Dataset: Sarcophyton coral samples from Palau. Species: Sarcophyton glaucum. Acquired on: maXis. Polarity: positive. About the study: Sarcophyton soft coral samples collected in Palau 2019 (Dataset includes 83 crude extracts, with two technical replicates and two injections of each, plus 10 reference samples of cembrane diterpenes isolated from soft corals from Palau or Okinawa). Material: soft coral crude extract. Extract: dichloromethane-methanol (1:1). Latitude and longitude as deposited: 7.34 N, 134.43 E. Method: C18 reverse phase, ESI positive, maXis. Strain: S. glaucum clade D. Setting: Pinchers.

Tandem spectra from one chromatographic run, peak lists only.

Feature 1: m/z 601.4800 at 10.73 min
601.4796  100 / 599.5297  2 / 599.4630  16 / 598.4888  3 / 545.4841  1 / 349.2646  2 / 347.2493  1 / 346.2350  3 / 345.2310  21 / 344.2159  1 / 343.2153  4 / 331.2511  2 / 321.2275  1 / 275.1520  1 / 219.0450  1 / 207.0821  1 / 180.1259  1 / 179.1226  3 / 175.1301  1 / 169.0883  1 / 121.0765  1 / 105.0423  1

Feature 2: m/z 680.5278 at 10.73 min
680.5265  100 / 678.5327  6 / 678.4863  4 / 677.5346  13 / 623.4663  2 / 617.5292  13 / 616.5287  32 / 613.5460  4 / 611.4758  3 / 611.4088  3 / 609.4745  4 / 425.2845  10 / 424.2802  32 / 378.2878  2 / 377.1964  2 / 362.2961  6 / 361.2806  4 / 360.2794  10 / 301.0965  2 / 283.2565  4 / 275.1129  4 / 135.0965  3

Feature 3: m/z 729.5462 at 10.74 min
729.5457  100 / 727.5671  10 / 727.3383  3 / 726.5717  7 / 686.4532  2 / 685.4349  8 / 428.3690  5 / 384.3619  4 / 383.3596  13 / 381.3433  3 / 350.1857  4 / 349.1907  35 / 323.1625  3 / 322.1602  13 / 321.1574  58 / 319.1778  4 / 257.2162  3 / 243.1971  2 / 175.1311  3 / 161.1128  4 / 149.1109  4 / 147.0959  3

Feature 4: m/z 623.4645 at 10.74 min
623.4652  100 / 621.5193  9 / 607.6234  11 / 606.6208  19 / 567.4736  21 / 566.4592  9 / 565.4601  28 / 563.4419  17 / 558.0158  27 / 541.0065  10 / 540.0045  79 / 477.9863  33 / 475.9909  18 / 455.9827  16 / 415.9680  13 / 413.9700  13 / 393.9639  15 / 368.2196  21 / 367.2164  79 / 351.9503  8 / 331.9458  11 / 307.1927  11

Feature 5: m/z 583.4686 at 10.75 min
583.4682  100 / 581.6406  2 / 581.4505  14 / 581.3193  1 / 581.2767  2 / 580.6391  2 / 558.0090  1 / 539.4737  1 / 513.4207  1 / 335.2544  1 / 331.2034  1 / 330.2391  1 / 329.2330  1 / 329.1995  2 / 328.2219  4 / 327.2209  11 / 326.2081  1 / 325.2046  7 / 187.1305  1 / 161.1161  1 / 125.0728  1 / 119.0609  1

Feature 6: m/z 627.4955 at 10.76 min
627.4955  100 / 625.4815  88 / 625.3052  2 / 624.4692  19 / 624.0347  5 / 607.6276  5 / 606.6179  8 / 569.4928  3 / 569.4547  2 / 568.4768  10 / 567.4722  22 / 566.4626  7 / 565.4587  23 / 564.4426  3 / 561.4471  3 / 373.2617  2 / 371.2481  6 / 369.2321  3 / 368.2200  9 / 367.2167  9 / 341.2011  2 / 309.2119  2

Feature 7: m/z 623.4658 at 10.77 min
623.4628  100 / 621.4915  7 / 620.5302  6 / 606.6169  18 / 567.4716  16 / 566.4614  14 / 565.4592  43 / 564.4440  6 / 563.4449  19 / 558.0169  24 / 541.0084  11 / 540.0045  95 / 477.9858  33 / 475.9880  28 / 455.9805  15 / 415.9685  20 / 413.9730  12 / 393.9621  19 / 369.2299  7 / 368.2216  10 / 367.2185  40 / 351.9514  9

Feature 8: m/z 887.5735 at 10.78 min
887.5724  27 / 885.5552  4 / 871.5700  2 / 870.5630  7 / 869.5620  11 / 611.2773  4 / 610.2731  18 / 609.2705  50 / 608.2631  12 / 593.2654  9 / 592.2629  42 / 591.2596  100 / 590.2548  3 / 560.2348  3 / 559.2325  10 / 550.2534  2 / 549.2451  6 / 548.2419  3 / 532.2443  4 / 531.2384  11

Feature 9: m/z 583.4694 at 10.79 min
583.4688  100 / 581.6402  3 / 581.4539  23 / 581.2789  2 / 580.6340  3 / 566.5494  3 / 565.5366  3 / 564.5331  12 / 547.5266  3 / 546.5231  3 / 329.2355  7 / 328.2197  4 / 327.2193  16 / 326.2051  3 / 325.2047  12 / 308.2821  2 / 284.2854  5 / 282.2672  3 / 266.2730  4 / 264.2561  2 / 109.0737  2 / 81.0422  2

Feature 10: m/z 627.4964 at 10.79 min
627.4957  100 / 625.4781  23 / 625.3047  2 / 624.4692  19 / 624.0331  2 / 623.4688  2 / 607.6201  3 / 606.6181  4 / 570.4950  1 / 569.4941  2 / 568.4712  3 / 567.4725  11 / 566.4526  3 / 565.4540  4 / 372.2439  2 / 371.2486  11 / 369.2723  1 / 369.2354  2 / 343.2216  2 / 311.2096  2 / 161.1125  1 / 84.9993  2

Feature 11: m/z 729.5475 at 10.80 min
729.5455  100 / 727.5623  8 / 726.5625  6 / 713.5656  2 / 712.5543  3 / 711.5592  6 / 686.4397  4 / 685.4374  9 / 663.4969  5 / 428.3692  7 / 384.3653  3 / 383.3581  9 / 350.1942  14 / 349.1902  56 / 322.1598  7 / 321.1575  31 / 315.1817  2 / 215.1673  3 / 161.1133  4 / 147.0938  4 / 145.0805  2 / 123.0935  3

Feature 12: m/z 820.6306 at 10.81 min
820.6316  100 / 818.6937  1 / 818.6083  1 / 817.6140  1 / 759.5455  1 / 184.0571  1

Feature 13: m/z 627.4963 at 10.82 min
627.4957  100 / 625.4741  21 / 625.2941  1 / 624.4678  47 / 624.0264  2 / 623.4648  1 / 607.6216  1 / 606.6205  4 / 569.4832  2 / 568.4786  4 / 567.4730  8 / 565.4581  4 / 372.2532  3 / 371.2476  13 / 369.2344  2 / 355.0634  2 / 312.2149  1 / 311.2151  4 / 309.2073  1 / 144.0793  2 / 109.0750  1 / 84.9997  3

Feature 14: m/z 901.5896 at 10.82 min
901.5883  34 / 899.6921  4 / 885.5634  4 / 871.5782  3 / 870.5656  10 / 869.5648  17 / 626.2673  5 / 625.2611  12 / 624.2946  11 / 623.2851  31 / 622.2751  9 / 593.2694  12 / 592.2637  36 / 591.2592  100 / 590.2549  5 / 565.2460  4 / 564.2673  9 / 563.2650  13 / 560.2447  7 / 559.2324  10 / 532.2367  4 / 531.2370  13

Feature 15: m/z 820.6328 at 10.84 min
820.6308  100 / 818.7096  1 / 818.6232  1 / 817.6710  1 / 817.6035  1 / 761.5223  1 / 760.5458  1 / 759.5242  1 / 497.3238  1

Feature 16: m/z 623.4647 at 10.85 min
623.4654  100 / 621.5037  4 / 607.6235  2 / 606.6238  3 / 567.4752  8 / 565.4544  3 / 563.4387  3 / 558.0165  6 / 541.0020  3 / 540.0033  21 / 477.9882  6 / 475.9855  4 / 455.9771  3 / 415.9618  3 / 413.9706  3 / 393.9666  5 / 371.2489  3 / 369.2321  2 / 351.9477  2 / 311.2151  2 / 144.0802  2 / 85.0001  3

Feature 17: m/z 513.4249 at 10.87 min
513.4246  100 / 511.3001  2 / 511.2451  2 / 510.2700  2 / 397.3080  2 / 356.3817  7 / 283.2511  8 / 267.1125  2 / 256.2502  14 / 193.0611  2

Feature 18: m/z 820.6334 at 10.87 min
820.6300  100 / 818.6131  4 / 817.6794  2 / 817.6226  2 / 760.5295  3 / 759.5287  4 / 757.5383  1 / 691.5909  1 / 636.5361  1 / 625.5718  1 / 613.4202  1 / 587.5358  1 / 586.5132  1 / 513.4217  1 / 389.3011  1 / 381.3542  1 / 349.1722  1 / 210.1705  2 / 184.0561  2 / 147.0973  1 / 128.1210  1 / 124.0605  1

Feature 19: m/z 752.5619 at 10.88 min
752.5722  8 / 750.6133  5 / 749.5600  8 / 689.5225  7 / 613.4155  6 / 612.5428  5 / 611.5391  9 / 466.3293  6 / 393.2936  5 / 392.2874  31 / 363.2773  7 / 362.2699  27 / 361.2668  100 / 307.2877  14 / 294.3051  9 / 269.2116  10 / 205.0287  6 / 203.1635  11 / 171.0959  5 / 121.0767  5 / 119.0619  6 / 93.0428  6

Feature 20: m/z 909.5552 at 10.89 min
909.5543  68 / 633.2605  10 / 632.2565  36 / 631.2531  100 / 614.2444  8 / 613.2457  19 / 599.2227  3 / 588.2618  6 / 587.2646  14 / 582.2175  7 / 581.2167  12 / 572.2380  3 / 557.2270  3 / 556.2398  9 / 555.2350  24 / 538.2310  7 / 537.2258  26 / 511.2394  3

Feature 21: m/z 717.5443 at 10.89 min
717.5449  91 / 715.5481  6 / 714.5459  5 / 370.3450  3 / 369.3446  6 / 351.1969  3 / 350.1936  22 / 349.1896  100 / 293.1263  3 / 235.1176  2 / 161.1102  2 / 149.1100  2 / 147.0956  3

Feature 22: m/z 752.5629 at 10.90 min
750.5716  8 / 749.5872  9 / 749.4386  7 / 689.5175  7 / 612.5490  5 / 611.5335  10 / 393.2880  12 / 392.2862  26 / 363.2649  7 / 362.2689  45 / 361.2649  100 / 307.2933  15 / 294.3061  10 / 269.2154  8 / 203.1630  22 / 175.1295  8 / 157.0797  6 / 133.0778  8 / 129.0325  7 / 121.0775  5 / 107.0599  5 / 95.0581  9

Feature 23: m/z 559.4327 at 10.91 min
559.4316  100 / 557.4885  9 / 557.4453  21 / 369.3387  6 / 351.1696  7 / 335.1835  6 / 311.2836  6 / 305.2074  7 / 303.1801  13 / 302.2711  6 / 181.0669  8 / 158.9462  6

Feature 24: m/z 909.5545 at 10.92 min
909.5546  83 / 633.2613  13 / 632.2561  47 / 631.2526  100 / 630.2402  3 / 614.2418  8 / 613.2448  22 / 588.2662  7 / 587.2637  19 / 583.2241  3 / 582.2181  5 / 581.2179  18 / 572.2352  2 / 556.2372  10 / 555.2363  24 / 539.2369  3 / 538.2277  10 / 537.2256  26 / 511.2483  4

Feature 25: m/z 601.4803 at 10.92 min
601.4794  87 / 599.4770  14 / 598.4941  8 / 598.3928  3 / 598.3339  3 / 545.4968  4 / 543.4763  6 / 425.2028  2 / 383.3573  3 / 371.2429  3 / 347.2371  7 / 346.2345  26 / 345.2307  100 / 343.2140  4 / 239.0684  2 / 235.1168  6 / 175.1281  2 / 169.0903  4

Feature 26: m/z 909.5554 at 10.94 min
909.5538  92 / 633.2585  7 / 632.2565  47 / 631.2535  100 / 630.2385  2 / 614.2434  9 / 613.2416  21 / 599.2188  3 / 591.2654  2 / 589.2670  2 / 588.2666  9 / 587.2649  17 / 582.2184  7 / 581.2167  16 / 571.2326  2 / 556.2413  8 / 555.2357  23 / 538.2256  10 / 537.2236  25 / 511.2381  4

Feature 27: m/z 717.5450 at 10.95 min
717.5446  100 / 715.5594  18 / 714.5583  8 / 391.3252  3 / 370.3444  6 / 369.3444  15 / 351.1937  5 / 350.1934  19 / 349.1905  89 / 334.1969  2 / 333.1942  3 / 316.1846  3 / 243.1969  6 / 203.1625  3 / 173.0782  2 / 161.1129  10 / 150.1152  3 / 149.1082  3 / 147.0940  9 / 135.0935  3 / 121.0748  3 / 109.0755  3

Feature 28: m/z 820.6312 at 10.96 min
820.6320  100 / 818.7029  2 / 818.6107  6 / 818.4987  1 / 817.6178  3 / 764.5108  1 / 760.5426  2 / 759.5281  4 / 759.4761  1 / 692.5971  1 / 690.5832  2 / 687.4738  1 / 685.4336  2 / 635.5443  1 / 624.5634  1 / 613.5745  1 / 383.3593  1 / 309.1573  1 / 224.1876  1 / 147.0972  1 / 146.9591  1 / 128.1227  1

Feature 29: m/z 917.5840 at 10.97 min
917.5825  100 / 887.5626  9 / 886.5606  25 / 885.5553  42 / 858.5732  4 / 800.5609  4 / 799.5585  8 / 641.2859  6 / 640.2845  26 / 639.2820  68 / 608.2567  11 / 607.2548  25 / 606.2476  8 / 581.2627  4 / 580.2652  18 / 579.2614  38 / 566.2487  5 / 565.2438  11 / 553.2710  4 / 552.2708  12 / 521.2538  7 / 503.2404  9

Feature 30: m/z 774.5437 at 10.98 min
774.5422  85 / 772.5724  30 / 771.6276  16 / 733.5109  17 / 732.5056  58 / 731.4974  100 / 651.5339  9 / 635.5287  11 / 634.5242  18 / 633.5220  46 / 612.5485  7 / 611.5482  10 / 464.2232  9 / 463.2220  28 / 445.2631  10 / 347.2496  5 / 307.2897  27 / 184.0547  9 / 163.9889  66 / 145.9746  13 / 120.9414  28 / 119.0597  6

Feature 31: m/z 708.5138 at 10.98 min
708.5104  4 / 665.4633  9 / 664.4573  36 / 663.4545  74 / 639.4944  4 / 609.3949  8 / 608.3940  40 / 607.3907  100 / 553.3348  7 / 552.3321  32 / 551.3281  92 / 497.2675  2 / 496.2666  24 / 495.2629  69 / 440.2046  3 / 439.2010  11

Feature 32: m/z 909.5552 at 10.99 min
909.5538  93 / 907.7047  8 / 633.2629  11 / 632.2599  39 / 631.2518  100 / 630.2244  4 / 629.2363  6 / 614.2416  5 / 613.2443  23 / 591.2623  3 / 588.2599  6 / 587.2599  18 / 582.2106  11 / 581.2136  9 / 570.2540  3 / 556.2364  8 / 555.2345  19 / 539.2181  3 / 538.2290  9 / 537.2260  29 / 513.2416  3 / 247.1520  6

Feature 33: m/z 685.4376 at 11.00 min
685.4371  100

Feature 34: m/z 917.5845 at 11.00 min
917.5834  100 / 887.5624  7 / 886.5592  25 / 885.5567  40 / 858.5792  4 / 799.5601  9 / 641.2893  8 / 640.2849  29 / 639.2823  71 / 638.2729  4 / 608.2554  7 / 607.2546  24 / 606.2437  6 / 581.2697  4 / 580.2642  25 / 579.2586  40 / 566.2499  5 / 565.2418  12 / 553.2751  4 / 552.2702  14 / 521.2526  7 / 503.2415  9

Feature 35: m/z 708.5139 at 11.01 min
708.5121  3 / 665.4639  8 / 664.4561  36 / 663.4548  80 / 639.4983  3 / 609.3989  9 / 608.3945  41 / 607.3906  100 / 553.3333  7 / 552.3297  39 / 551.3273  98 / 497.2698  4 / 496.2671  25 / 495.2626  85 / 440.2020  4 / 439.1991  15

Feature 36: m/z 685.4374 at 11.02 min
685.4374  100

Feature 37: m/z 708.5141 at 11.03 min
708.5122  3 / 665.4619  8 / 664.4582  38 / 663.4550  80 / 609.3978  9 / 608.3942  43 / 607.3914  95 / 553.3340  8 / 552.3311  38 / 551.3270  100 / 497.2730  4 / 496.2666  28 / 495.2635  83 / 440.2012  4 / 439.1994  14

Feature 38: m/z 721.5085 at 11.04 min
686.4404  5 / 685.4377  100 / 664.4591  3 / 663.4560  8 / 608.3939  5 / 607.3921  12 / 552.3309  4 / 551.3275  13 / 496.2652  4 / 495.2633  12 / 439.1982  2

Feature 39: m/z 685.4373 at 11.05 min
685.4373  100

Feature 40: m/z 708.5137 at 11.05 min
708.5173  4 / 665.4621  7 / 664.4574  32 / 663.4548  65 / 609.3944  8 / 608.3933  38 / 607.3903  97 / 553.3342  7 / 552.3311  45 / 551.3273  100 / 497.2711  5 / 496.2660  29 / 495.2635  87 / 440.2015  5 / 439.1983  15 / 383.1323  4

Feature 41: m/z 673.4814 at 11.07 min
673.4810  71 / 294.1287  15 / 293.1249  100

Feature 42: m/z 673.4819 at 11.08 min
673.4818  70 / 294.1286  15 / 293.1249  100

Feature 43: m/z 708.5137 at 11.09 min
705.5189  5 / 665.4554  5 / 664.4597  37 / 663.4554  67 / 640.5012  7 / 639.4980  19 / 609.4005  13 / 608.3943  50 / 607.3914  92 / 553.3351  7 / 552.3300  44 / 551.4406  3 / 551.3275  100 / 497.2708  7 / 496.2657  25 / 495.2633  95 / 440.2004  3 / 439.1966  12 / 383.1314  3 / 331.1789  4 / 161.1093  3 / 147.0947  3

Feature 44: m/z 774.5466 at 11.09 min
774.5423  99 / 772.5753  26 / 771.6192  16 / 733.4990  13 / 732.5007  60 / 731.5020  100 / 651.5385  7 / 639.5009  10 / 634.5266  22 / 633.5231  41 / 612.5418  7 / 611.5392  13 / 463.2195  25 / 445.2613  10 / 414.2680  7 / 307.2883  27 / 184.0547  9 / 163.9878  83 / 145.9753  11 / 120.9420  28 / 109.0743  8 / 95.0584  9

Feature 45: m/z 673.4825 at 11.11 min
673.4809  62 / 671.5283  7 / 671.4222  2 / 670.5796  4 / 670.5376  5 / 615.4489  3 / 607.5451  3 / 606.5408  7 / 420.2936  4 / 383.3561  3 / 381.3409  6 / 294.1293  16 / 293.1258  100 / 255.1991  4 / 161.1125  2 / 149.1105  3 / 125.1068  3 / 69.0384  3

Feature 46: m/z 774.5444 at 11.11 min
774.5427  100 / 772.5766  28 / 771.6286  15 / 771.5630  7 / 733.5034  19 / 732.5052  45 / 731.5016  78 / 651.5307  8 / 635.5228  5 / 634.5196  21 / 633.5239  38 / 612.5469  6 / 611.5419  7 / 464.2206  6 / 463.2206  17 / 445.2627  6 / 308.2934  11 / 307.2885  20 / 184.0549  15 / 163.9882  67 / 161.1126  7 / 120.9424  35

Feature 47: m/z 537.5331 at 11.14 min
537.5295  2 / 300.2986  4 / 299.2943  19 / 284.2723  3 / 283.2710  19 / 282.2678  100 / 281.2836  15

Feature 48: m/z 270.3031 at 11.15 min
270.3037  100 / 227.2433  3 / 226.2366  12 / 202.0245  3 / 187.2060  5 / 186.2028  29 / 102.1015  6 / 85.0723  2

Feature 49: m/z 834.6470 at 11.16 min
834.6466  100

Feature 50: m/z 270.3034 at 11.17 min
270.3030  100 / 227.2424  3 / 226.2371  17 / 187.2059  6 / 186.2038  39 / 184.1891  5 / 158.1701  3 / 135.0959  2 / 102.1026  3 / 83.0561  4

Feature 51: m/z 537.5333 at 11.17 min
537.5327  2 / 535.3256  3 / 300.3010  3 / 299.2960  25 / 284.2808  4 / 283.2709  20 / 282.2679  100 / 281.2817  17 / 264.2574  6

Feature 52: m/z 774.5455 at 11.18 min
774.5449  87 / 772.6586  11 / 772.5768  68 / 771.6014  20 / 771.5577  20 / 733.5118  11 / 732.5114  43 / 731.5013  100 / 634.5271  28 / 633.5226  28 / 611.5434  10 / 463.2203  21 / 461.3281  8 / 347.2527  13 / 307.2876  16 / 184.0556  16 / 163.9876  48 / 149.1113  9 / 121.0781  9 / 120.9447  12 / 107.0595  8 / 104.0817  18

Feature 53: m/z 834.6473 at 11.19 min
834.6475  100 / 831.6204  1

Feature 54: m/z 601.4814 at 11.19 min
601.4807  100 / 599.4908  2 / 598.6085  1 / 598.5244  2 / 349.1881  1 / 295.1343  1 / 235.1237  1 / 224.1096  1 / 179.1242  1 / 169.0899  1 / 169.0623  1 / 161.1098  1 / 123.0170  1

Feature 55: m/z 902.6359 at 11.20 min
856.6339  5 / 837.6539  5 / 836.6497  14 / 835.6521  56 / 834.6481  100

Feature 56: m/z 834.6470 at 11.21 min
834.6469  100 / 831.1204  1

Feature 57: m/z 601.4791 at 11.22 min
601.4794  100 / 599.4960  6 / 598.5304  11 / 360.2958  4 / 349.1949  2 / 342.3128  2 / 318.2343  2 / 270.3061  2 / 224.1091  2 / 210.0942  2 / 195.0832  2 / 181.0611  2 / 180.1275  2 / 179.1260  3 / 159.0916  2

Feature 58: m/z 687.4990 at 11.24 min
687.4987  77 / 685.4365  20 / 280.1126  12 / 279.1087  100

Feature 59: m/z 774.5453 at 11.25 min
774.5477  78 / 772.5764  51 / 771.6337  11 / 771.5925  9 / 733.5081  10 / 732.5042  44 / 731.4995  100 / 710.4846  17 / 709.4740  34 / 652.5340  6 / 651.5378  9 / 634.5215  24 / 633.5275  26 / 611.5459  9 / 463.2195  21 / 307.2902  19 / 301.0926  22 / 184.0550  8 / 163.9880  52 / 145.9781  6 / 120.9419  21 / 107.0573  6

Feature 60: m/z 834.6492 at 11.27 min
834.6490  100 / 832.6291  3 / 832.5158  1 / 832.1176  2 / 831.6124  5 / 831.1133  3 / 830.6143  1 / 820.6303  1 / 773.6653  1 / 766.6368  1 / 706.6250  1 / 621.5089  1 / 431.2680  1 / 226.9337  3 / 224.1843  1 / 210.1700  1

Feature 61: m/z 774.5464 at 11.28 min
774.5457  84 / 772.6243  21 / 772.5717  38 / 771.6210  17 / 733.5072  9 / 732.5077  54 / 731.5026  100 / 710.4937  9 / 709.4859  13 / 634.5262  14 / 633.5208  45 / 611.5408  11 / 464.2171  12 / 463.2160  23 / 414.2688  8 / 307.2869  18 / 301.0926  11 / 184.0554  14 / 176.9744  8 / 163.9873  75 / 145.9747  9 / 120.9412  29

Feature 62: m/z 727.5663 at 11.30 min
727.5667  100 / 725.5704  3 / 724.5731  2 / 686.4421  7 / 685.4376  15 / 589.5298  4 / 588.5320  8 / 428.3710  3 / 383.3584  2 / 349.1894  5 / 333.1921  2 / 320.1832  15 / 319.1785  79 / 315.1860  3 / 147.0972  2

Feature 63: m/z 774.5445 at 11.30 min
774.5463  79 / 772.5826  29 / 771.6238  13 / 771.5703  6 / 733.5097  7 / 732.5043  41 / 731.5023  100 / 651.5376  8 / 634.5244  12 / 633.5219  37 / 612.5476  5 / 611.5340  14 / 463.2171  31 / 414.2724  5 / 375.2816  5 / 308.2957  14 / 307.2893  17 / 203.1621  5 / 184.0556  9 / 163.9882  57 / 145.9754  10 / 120.9429  22
